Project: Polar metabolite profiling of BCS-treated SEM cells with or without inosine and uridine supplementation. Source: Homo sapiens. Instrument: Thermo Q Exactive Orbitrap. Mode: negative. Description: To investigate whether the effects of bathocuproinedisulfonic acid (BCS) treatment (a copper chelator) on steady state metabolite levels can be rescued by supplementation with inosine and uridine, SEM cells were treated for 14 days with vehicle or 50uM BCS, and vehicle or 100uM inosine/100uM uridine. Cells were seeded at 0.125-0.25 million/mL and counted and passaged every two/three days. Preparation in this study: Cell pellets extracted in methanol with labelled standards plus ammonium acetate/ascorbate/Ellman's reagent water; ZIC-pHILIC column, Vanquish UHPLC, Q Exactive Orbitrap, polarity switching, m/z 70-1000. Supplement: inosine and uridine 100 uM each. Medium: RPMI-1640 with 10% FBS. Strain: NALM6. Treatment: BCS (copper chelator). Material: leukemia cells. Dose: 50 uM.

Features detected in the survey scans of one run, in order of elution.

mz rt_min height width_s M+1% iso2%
495.063 6.32 2.7e5 15 - -
425.003 6.32 2.5e5 28 - -
278.013 6.32 2.4e5 18 - -
186.088 6.32 2.2e5 16 - -
378.134 6.32 2.0e5 10 - -
397.041 6.32 1.5e5 6 - -
189.091 6.32 1.4e5 15 - -
259.046 6.34 1.8e6 31 8 17
207.035 6.34 4.6e5 18 - -
139.005 6.34 2.1e5 14 - -
279.036 6.34 2.0e5 10 - -
228.997 6.34 1.8e5 7 - -
405.028 6.34 1.8e5 9 - -
535.111 6.34 1.7e5 12 - -
115.078 6.34 1.7e5 34 - -
405.047 6.36 1.3e6 27 - -
460.078 6.36 1.2e6 22 - -
375.074 6.36 1.1e6 18 14 -
487.094 6.36 8.3e5 15 - -
151.062 6.36 6.5e5 17 - -
113.026 6.36 6.4e5 15 - -
453.088 6.36 5.5e5 20 - -
469.083 6.36 5.2e5 20 - -
297.046 6.36 4.0e5 12 - -
515.088 6.36 3.4e5 17 - -
374.077 6.36 2.9e5 18 - -
592.121 6.36 1.6e5 14 - -
213.041 6.36 1.5e5 44 - -
475.070 6.36 1.4e5 16 - -
191.013 6.37 3.7e5 20 - -
360.071 6.37 1.9e5 10 - -
223.025 6.37 1.3e5 17 - -
191.005 6.37 9.9e4 10 - -
153.021 6.39 6.7e5 27 - -
260.054 6.39 3.0e5 14 - -
121.031 6.39 2.7e5 69 - -
261.075 6.39 2.5e5 5 - -
129.026 6.39 2.3e5 8 - -
129.016 6.39 2.3e5 16 - -
112.005 6.39 1.3e5 32 - -
